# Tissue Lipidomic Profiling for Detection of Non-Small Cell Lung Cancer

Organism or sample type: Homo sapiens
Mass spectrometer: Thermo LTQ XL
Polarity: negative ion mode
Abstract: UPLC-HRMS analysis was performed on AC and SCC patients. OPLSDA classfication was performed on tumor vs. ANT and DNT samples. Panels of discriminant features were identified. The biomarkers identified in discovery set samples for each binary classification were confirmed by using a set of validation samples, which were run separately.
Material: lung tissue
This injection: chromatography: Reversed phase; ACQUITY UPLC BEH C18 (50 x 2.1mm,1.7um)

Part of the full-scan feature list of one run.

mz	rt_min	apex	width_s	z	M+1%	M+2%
872.5430	3.96	2.2e5	15	1	53	-
424.3294	3.96	4.2e4	10	-	-	-
231.0148	3.96	4.2e4	42	-	-	-
127.0385	3.96	3.2e4	66	-	-	-
147.0185	3.96	2.9e4	14	-	-	-
231.9307	3.98	4.0e5	9	-	-	-
187.9406	3.98	2.3e5	10	-	-	-
911.4609	3.98	1.1e5	19	2	81	-
837.4884	3.98	1.1e5	18	1	58	-
1153.6841	3.98	9.4e4	16	1	61	-
488.3767	3.98	8.9e4	9	-	-	-
235.9251	3.98	8.2e4	9	-	-	-
587.4627	3.98	7.2e4	12	-	-	-
502.3346	3.98	7.0e4	9	-	-	-
596.4886	3.98	6.6e4	13	-	-	-
586.4594	3.98	5.3e4	14	-	-	-
148.0501	3.98	5.3e4	76	-	-	-
714.3896	3.98	3.6e4	15	-	-	-
100.6128	3.98	3.2e4	8	-	-	-
206.0195	3.98	2.9e4	11	-	-	-
168.0037	3.98	2.6e4	16	-	-	-
574.4501	4.00	1.8e5	20	1	29	-
839.4633	4.00	5.7e4	12	-	-	-
100.6147	4.00	4.8e4	10	-	-	-
193.0857	4.00	4.8e4	61	-	-	-
100.7261	4.00	3.1e4	8	-	-	-
199.0918	4.00	2.7e4	22	-	-	-
731.5335	4.02	2.5e5	14	1	39	-
678.4706	4.02	1.3e5	13	-	-	-
665.4385	4.02	8.5e4	9	-	-	-
136.8901	4.02	5.0e4	16	-	-	-
830.4330	4.02	4.9e4	15	-	-	-
828.5735	4.02	3.8e4	14	-	-	-
886.5801	4.02	3.5e4	9	-	-	-
1119.7136	4.02	3.5e4	8	1	104	-
192.3769	4.02	3.4e4	15	-	-	-
743.1380	4.04	4.0e5	11	1	73	53
805.4852	4.04	2.1e5	26	-	-	-
931.5326	4.04	1.2e5	18	1	53	-
624.4599	4.04	1.0e5	14	-	-	-
938.5907	4.04	6.3e4	12	-	-	-
173.9931	4.04	5.6e4	53	-	-	-
152.0338	4.04	4.0e4	71	-	-	-
127.9973	4.04	3.3e4	7	-	-	-
473.2816	4.04	2.7e4	26	-	-	-
830.4948	4.06	1.8e5	16	-	-	-
922.5591	4.06	8.3e4	9	1	70	-
870.5843	4.06	7.1e4	16	1	57	-
652.4550	4.08	4.4e5	14	1	40	-
715.4542	4.08	1.3e5	12	1	45	-
713.8876	4.08	5.6e4	16	-	-	-
679.4744	4.08	5.6e4	18	-	-	-
830.9349	4.08	5.1e4	14	-	-	-
197.8067	4.08	5.1e4	8	-	-	-
120.0187	4.08	3.3e4	20	-	-	-
616.4606	4.08	3.2e4	19	-	-	-
216.0119	4.10	7.5e4	14	-	-	-
125.0228	4.10	5.1e4	40	-	-	-
756.5175	4.10	5.0e4	18	-	-	-
144.0552	4.10	4.3e4	116	-	-	-
218.0097	4.10	3.9e4	59	-	-	-
893.1529	4.10	3.2e4	8	1	82	-
163.9068	4.10	2.4e4	16	-	-	-
735.5283	4.11	4.0e5	13	1	47	13
195.0400	4.11	2.0e5	245	-	-	-
1185.7095	4.11	1.2e5	15	1	65	24
887.4493	4.11	5.7e4	16	2	94	-
625.4636	4.11	4.5e4	15	-	-	-
180.0036	4.11	4.2e4	24	-	-	-
944.3828	4.11	4.1e4	13	-	-	-
939.5943	4.11	4.1e4	9	-	-	-
163.0135	4.11	3.9e4	34	-	-	-
734.4986	4.11	3.4e4	11	-	-	-
121.0279	4.14	3.6e5	153	-	-	-
618.4765	4.14	3.4e5	15	1	37	-
730.4020	4.14	6.7e4	11	-	-	-
238.8908	4.14	6.4e4	73	-	-	-
133.0392	4.14	6.0e4	123	-	-	-
784.4901	4.14	4.9e4	16	-	-	-
843.5539	4.14	4.5e4	35	-	-	-
703.5385	4.14	4.1e4	14	-	-	-
947.3818	4.14	3.8e4	25	-	-	-
779.4717	4.14	3.6e4	20	-	-	-
173.0453	4.14	2.6e4	9	-	-	-
557.4563	4.15	3.7e5	33	1	44	-
691.4547	4.15	2.2e5	15	1	36	-
1137.6888	4.15	1.6e5	13	1	68	24
698.9098	4.15	9.4e4	99	-	-	-
894.5792	4.15	4.9e4	11	-	-	-
949.5063	4.15	3.6e4	13	-	-	-
534.3912	4.15	3.4e4	12	-	-	-
738.5066	4.17	1.7e5	22	1	52	15
172.0503	4.17	3.4e4	13	-	-	-
149.9818	4.17	2.7e4	13	-	-	-
147.0185	4.17	2.4e4	9	-	-	-
822.4366	4.19	2.0e5	15	2	82	-
225.0119	4.19	3.8e4	18	-	-	-
182.8603	4.19	3.6e4	8	-	-	-
804.5382	4.19	3.6e4	11	-	-	-
229.0245	4.19	2.8e4	19	-	-	-
